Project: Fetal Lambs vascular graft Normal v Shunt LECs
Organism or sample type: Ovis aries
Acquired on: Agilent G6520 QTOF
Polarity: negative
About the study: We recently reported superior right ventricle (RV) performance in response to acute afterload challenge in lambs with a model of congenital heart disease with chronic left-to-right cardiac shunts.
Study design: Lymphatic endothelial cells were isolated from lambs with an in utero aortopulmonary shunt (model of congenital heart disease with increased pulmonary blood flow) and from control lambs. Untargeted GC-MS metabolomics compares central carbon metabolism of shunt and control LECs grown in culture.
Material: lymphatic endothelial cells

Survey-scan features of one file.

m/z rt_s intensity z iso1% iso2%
265.031 1592 1.3e3 - - -
134.972 1592 1.0e3 - - -
596.805 1592 9.7e2 - - -
193.016 1593 1.5e3 - - -
442.861 1593 9.9e2 - - -
260.919 1594 9.4e2 - - -
439.871 1595 1.5e3 - - -
866.006 1595 9.1e2 - - -
205.015 1595 8.2e2 - - -
577.817 1596 1.6e3 - - -
168.963 1596 1.3e3 - - -
252.901 1596 1.2e3 - - -
311.901 1596 1.2e3 - - -
166.021 1596 8.7e2 - - -
422.854 1597 8.7e2 - - -
209.007 1597 8.2e2 - - -
259.919 1598 1.3e3 - - -
256.897 1598 9.8e2 - - -
499.850 1598 9.3e2 - - -
560.802 1598 9.0e2 - - -
163.007 1598 8.0e2 - - -
257.924 1599 1.6e3 - - -
318.891 1599 1.5e3 - - -
413.849 1599 1.3e3 - - -
519.847 1600 1.3e3 - - -
254.954 1600 1.0e3 - - -
434.880 1600 9.3e2 - - -
498.871 1600 9.1e2 - - -
354.853 1601 1.4e3 - - -
137.936 1601 1.2e3 - - -
233.042 1601 1.2e3 - - -
256.898 1601 8.2e2 - - -
410.857 1602 1.4e3 1 28 -
285.046 1602 1.2e3 - - -
408.862 1603 1.4e3 - - -
275.215 1603 9.7e2 - - -
416.866 1604 1.1e3 - - -
380.903 1604 1.1e3 - - -
177.036 1605 1.1e3 - - -
265.034 1605 9.7e2 - - -
416.807 1605 9.2e2 - - -
446.890 1605 8.1e2 - - -
250.020 1605 8.1e2 - - -
214.914 1606 1.2e3 - - -
259.922 1606 1.1e3 - - -
312.986 1606 1.0e3 - - -
196.894 1607 1.3e3 - - -
264.032 1607 1.1e3 - - -
371.867 1607 1.0e3 - - -
155.060 1608 9.9e2 - - -
458.828 1608 9.9e2 - - -
449.291 1609 1.3e3 1 31 -
447.270 1609 1.2e3 - - -
325.184 1609 1.0e3 - - -
193.032 1610 1.4e3 - - -
372.868 1610 1.1e3 - - -
473.274 1610 1.0e3 - - -
460.900 1610 8.4e2 - - -
208.936 1611 1.0e3 - - -
312.899 1611 1.0e3 - - -
591.337 1611 8.7e2 - - -
252.903 1612 8.8e2 - - -
609.350 1612 8.3e2 - - -
234.924 1613 1.6e3 - - -
394.972 1613 1.0e3 - - -
371.872 1613 9.2e2 - - -
173.076 1614 9.5e2 - - -
480.963 1614 9.4e2 - - -
434.886 1614 8.8e2 - - -
544.963 1614 8.7e2 - - -
494.962 1615 1.5e3 - - -
275.220 1615 1.1e3 - - -
225.515 1615 1.0e3 - - -
250.014 1615 8.5e2 - - -
462.893 1615 8.3e2 - - -
226.008 1615 8.2e2 - - -
459.302 1616 1.3e3 - - -
435.281 1616 1.1e3 - - -
210.925 1616 1.1e3 - - -
353.856 1616 8.8e2 - - -
195.031 1616 8.5e2 - - -
594.962 1617 9.6e2 - - -
644.958 1617 8.6e2 - - -
253.024 1618 1.2e3 - - -
218.924 1618 1.2e3 - - -
449.287 1618 1.1e3 - - -
214.912 1618 1.1e3 - - -
268.157 1618 8.7e2 - - -
249.975 1619 1.2e3 - - -
241.218 1619 1.1e3 - - -
1015.988 1619 9.0e2 - - -
268.153 1619 8.2e2 - - -
209.004 1619 8.2e2 - - -
517.089 1620 1.3e3 - - -
264.031 1620 1.0e3 - - -
291.199 1620 9.7e2 - - -
297.154 1621 1.6e3 - - -
208.069 1621 1.3e3 - - -
196.890 1621 1.2e3 - - -
233.045 1621 1.2e3 - - -
607.382 1621 1.1e3 - - -
445.271 1621 9.9e2 - - -
161.003 1621 8.6e2 - - -
278.945 1622 1.2e3 - - -
177.040 1622 1.0e3 - - -
214.917 1622 9.1e2 - - -
485.132 1623 1.6e3 - - -
151.053 1623 1.1e3 - - -
339.198 1624 1.2e3 - - -
176.928 1624 1.1e3 - - -
461.298 1624 1.1e3 - - -
254.902 1625 1.5e3 - - -
438.854 1625 1.2e3 - - -
174.059 1625 1.1e3 - - -
249.157 1625 1.1e3 - - -
459.298 1625 1.1e3 - - -
339.202 1625 1.0e3 - - -
256.898 1626 1.1e3 - - -
116.996 1626 8.3e2 - - -
312.988 1627 8.2e2 - - -
473.842 1629 1.1e3 - - -
171.102 1629 8.6e2 - - -
177.038 1630 1.1e3 - - -
285.096 1631 1.1e3 - - -
291.195 1631 9.5e2 - - -
396.215 1631 9.2e2 - - -
250.016 1631 9.2e2 - - -
276.947 1632 1.4e3 - - -
447.272 1633 9.4e2 - - -
354.853 1634 1.3e3 - - -
440.862 1634 1.2e3 - - -
984.992 1634 8.0e2 - - -
380.974 1635 8.4e2 - - -
201.024 1636 1.4e3 - - -
222.027 1636 1.1e3 - - -
430.834 1636 1.1e3 - - -
490.801 1636 8.0e2 1 37 -
276.944 1638 1.5e3 - - -
414.853 1638 1.5e3 - - -
247.060 1638 8.2e2 - - -
233.043 1639 1.3e3 - - -
214.915 1639 9.9e2 - - -
305.222 1639 9.2e2 - - -
438.859 1640 1.2e3 - - -
330.981 1640 1.1e3 - - -
291.199 1641 1.0e3 - - -
288.909 1641 9.7e2 - - -
186.974 1642 1.3e3 - - -
280.979 1642 1.3e3 - - -
408.864 1642 1.2e3 - - -
129.092 1642 1.1e3 - - -
319.230 1642 1.0e3 - - -
434.879 1642 9.9e2 - - -
438.853 1643 1.3e3 - - -
380.968 1643 1.0e3 - - -
210.929 1644 9.4e2 - - -
402.976 1644 8.3e2 - - -
285.102 1645 8.6e2 - - -
241.214 1646 9.3e2 - - -
280.235 1649 1.1e3 - - -
196.887 1650 1.1e3 - - -
1031.014 1650 9.5e2 - - -
350.846 1650 9.0e2 - - -
462.898 1650 8.1e2 - - -
174.957 1651 1.6e3 - - -
280.978 1651 1.1e3 - - -
337.899 1652 1.7e3 - - -
177.043 1652 1.0e3 - - -
338.899 1652 9.1e2 - - -
192.880 1654 1.6e3 - - -
473.847 1655 1.5e3 - - -
233.040 1655 1.0e3 - - -
354.857 1655 9.8e2 - - -
304.987 1656 1.0e3 - - -
288.910 1656 9.7e2 - - -
706.996 1657 1.4e3 - - -
186.971 1657 1.3e3 - - -
223.024 1657 1.2e3 - - -
318.899 1657 8.2e2 - - -
494.947 1657 8.0e2 - - -
233.923 1658 1.3e3 - - -
552.818 1658 9.8e2 - - -
406.866 1658 8.9e2 - - -
161.006 1659 8.3e2 - - -
439.112 1660 1.1e3 - - -
337.897 1662 1.5e3 - - -
438.858 1662 1.3e3 1 41 -
210.932 1662 9.8e2 - - -
268.152 1663 8.1e2 - - -
866.001 1665 1.1e3 - - -
196.888 1666 1.2e3 - - -
201.113 1666 8.3e2 - - -
455.832 1667 1.1e3 - - -
445.185 1667 1.0e3 - - -
342.959 1667 9.1e2 - - -
174.059 1667 8.1e2 - - -
233.923 1669 1.2e3 - - -
436.861 1669 1.2e3 - - -
440.859 1669 1.2e3 - - -
406.861 1669 9.5e2 - - -
350.844 1669 8.4e2 - - -
969.002 1670 1.0e3 - - -
272.882 1670 9.7e2 - - -
267.147 1670 9.7e2 - - -
473.270 1670 8.4e2 - - -
138.019 1670 8.2e2 - - -
440.867 1671 1.1e3 - - -
288.907 1671 9.0e2 - - -
192.883 1672 1.6e3 - - -
278.942 1672 1.1e3 - - -
274.882 1672 1.1e3 - - -
280.982 1672 9.7e2 - - -
171.102 1673 1.0e3 - - -
250.016 1673 8.5e2 - - -
297.154 1674 8.7e2 - - -
434.965 1675 9.4e2 - - -
416.269 1675 8.5e2 - - -
536.807 1676 1.2e3 - - -
969.009 1676 1.0e3 - - -
203.003 1676 9.2e2 - - -
342.957 1677 1.0e3 - - -
402.976 1678 9.1e2 - - -
264.035 1679 1.0e3 - - -
210.928 1680 9.7e2 - - -
458.830 1680 8.3e2 - - -
460.902 1680 8.1e2 - - -
396.221 1680 8.0e2 - - -
254.901 1681 1.5e3 - - -
222.027 1681 1.2e3 - - -
330.980 1681 9.5e2 - - -
276.948 1682 1.5e3 - - -
410.857 1682 1.4e3 1 26 -
155.946 1682 1.4e3 - - -
339.200 1682 9.8e2 - - -
319.228 1682 9.3e2 - - -
249.152 1682 8.1e2 - - -
209.003 1682 8.0e2 - - -
223.022 1683 1.3e3 - - -
284.270 1684 1.2e3 - - -
304.987 1684 1.2e3 - - -
243.968 1684 1.1e3 - - -
285.044 1685 1.2e3 - - -
247.055 1685 9.2e2 - - -
294.890 1685 8.9e2 - - -
443.260 1685 8.5e2 - - -
277.206 1685 8.5e2 - - -
882.998 1686 8.2e2 - - -
323.009 1687 9.9e2 - - -
494.938 1687 9.4e2 - - -
404.982 1687 8.0e2 - - -
994.029 1688 8.4e2 - - -
342.959 1689 1.1e3 - - -
408.861 1691 1.4e3 - - -
156.946 1691 1.4e3 - - -
276.944 1691 1.3e3 - - -
978.976 1691 1.1e3 - - -
406.865 1691 9.2e2 - - -
416.267 1692 1.0e3 - - -
203.012 1692 1.0e3 - - -
210.933 1692 9.2e2 - - -
291.199 1693 1.1e3 - - -
223.026 1693 9.5e2 - - -
536.810 1693 9.1e2 - - -
295.228 1693 8.7e2 - - -
410.854 1694 1.5e3 - - -
181.009 1694 8.6e2 - - -
235.182 1695 1.3e3 - - -
402.977 1695 9.0e2 - - -
486.939 1695 8.5e2 - - -
233.044 1696 1.6e3 - - -
186.971 1696 1.1e3 - - -
396.216 1696 1.0e3 - - -
958.975 1697 1.0e3 - - -
161.002 1697 1.0e3 - - -
350.848 1697 8.5e2 - - -
484.940 1697 8.3e2 - - -
182.964 1697 8.1e2 - - -
254.900 1698 1.4e3 - - -
181.004 1698 9.6e2 - - -
402.970 1698 9.1e2 - - -
544.962 1698 8.1e2 - - -
243.971 1699 1.1e3 - - -
594.776 1699 9.1e2 - - -
958.966 1700 1.1e3 - - -
247.058 1700 8.3e2 - - -
223.025 1701 9.5e2 - - -
354.852 1701 9.1e2 - - -
339.198 1701 8.7e2 - - -
416.268 1701 8.3e2 - - -
318.902 1702 8.5e2 - - -
253.027 1703 1.0e3 - - -
208.071 1704 1.6e3 - - -
210.930 1704 1.3e3 - - -
252.903 1704 1.2e3 - - -
406.865 1704 8.6e2 - - -
161.004 1704 8.5e2 - - -
432.897 1704 8.2e2 - - -
293.184 1705 1.4e3 - - -
156.949 1705 9.0e2 - - -
174.058 1705 8.9e2 - - -
380.977 1706 1.1e3 - - -
250.020 1706 8.1e2 - - -
342.962 1707 1.1e3 - - -
209.006 1707 9.2e2 - - -
264.033 1707 8.0e2 - - -
473.849 1708 1.2e3 - - -
338.897 1708 1.1e3 - - -
356.993 1709 1.1e3 - - -
247.055 1709 8.5e2 - - -
319.228 1710 1.1e3 - - -
358.876 1710 9.6e2 - - -
494.949 1711 1.1e3 - - -
535.812 1711 1.1e3 - - -
444.969 1711 8.5e2 - - -
402.976 1711 8.4e2 - - -
370.867 1712 1.3e3 - - -
408.860 1712 1.1e3 - - -
280.233 1712 1.0e3 - - -
288.906 1712 8.3e2 - - -
208.934 1713 1.6e3 - - -
278.944 1713 1.3e3 - - -
440.855 1713 9.6e2 - - -
984.993 1713 9.3e2 - - -
269.245 1713 8.3e2 - - -
196.883 1714 1.3e3 - - -
438.856 1714 1.3e3 - - -
342.959 1714 1.2e3 - - -
439.118 1714 1.0e3 - - -
256.895 1717 8.5e2 - - -
319.231 1718 1.0e3 - - -
1008.019 1718 8.7e2 - - -
1008.030 1719 8.6e2 - - -
171.102 1720 1.0e3 - - -
434.965 1720 8.8e2 - - -
274.880 1721 1.0e3 - - -
443.260 1721 9.0e2 - - -
285.046 1721 9.0e2 - - -
241.972 1721 8.2e2 - - -
436.864 1722 1.4e3 - - -
241.216 1722 1.0e3 - - -
293.181 1723 1.3e3 - - -
339.200 1723 1.0e3 - - -
706.994 1724 1.6e3 - - -
196.881 1724 1.2e3 - - -
280.979 1724 1.1e3 - - -
165.017 1725 1.1e3 - - -
323.006 1725 8.0e2 - - -
177.040 1727 1.3e3 - - -
161.005 1727 1.0e3 - - -
135.971 1727 9.1e2 - - -
406.864 1727 8.7e2 - - -
410.856 1728 1.5e3 - - -
210.933 1728 9.1e2 - - -
156.945 1729 1.2e3 - - -
297.241 1729 9.2e2 - - -
533.815 1729 8.4e2 - - -
337.900 1730 1.3e3 - - -
338.894 1730 1.0e3 - - -
209.006 1730 8.6e2 - - -
165.011 1731 1.1e3 - - -
994.029 1731 1.0e3 - - -
494.940 1732 8.9e2 - - -
458.905 1732 8.6e2 - - -
280.236 1733 1.1e3 - - -
293.178 1734 1.5e3 - - -
408.862 1734 1.5e3 - - -
196.878 1734 1.3e3 - - -
291.197 1734 1.2e3 - - -
969.001 1734 1.2e3 - - -
222.028 1734 1.1e3 - - -
434.879 1734 9.5e2 - - -
433.296 1735 9.9e2 - - -
882.995 1735 9.1e2 - - -
254.901 1737 1.4e3 - - -
706.998 1737 1.3e3 - - -
256.898 1737 9.9e2 - - -
398.860 1738 1.4e3 - - -
280.978 1738 1.2e3 - - -
439.111 1738 9.7e2 - - -
276.946 1739 1.5e3 - - -
445.182 1739 9.5e2 - - -
121.035 1741 1.5e3 - - -
310.904 1741 1.1e3 - - -
436.864 1742 1.3e3 - - -
156.949 1742 8.9e2 - - -
293.183 1743 1.5e3 - - -
439.117 1743 1.1e3 - - -
358.876 1743 9.7e2 - - -
1008.033 1743 8.5e2 - - -
434.965 1743 8.2e2 - - -
201.113 1744 1.2e3 - - -
274.881 1744 1.0e3 - - -
253.026 1744 1.0e3 - - -
156.946 1744 1.0e3 - - -
867.003 1744 9.8e2 - - -
203.013 1745 1.0e3 - - -
535.809 1745 9.4e2 - - -
443.257 1745 9.3e2 - - -
249.152 1745 8.3e2 - - -
284.268 1746 1.5e3 - - -
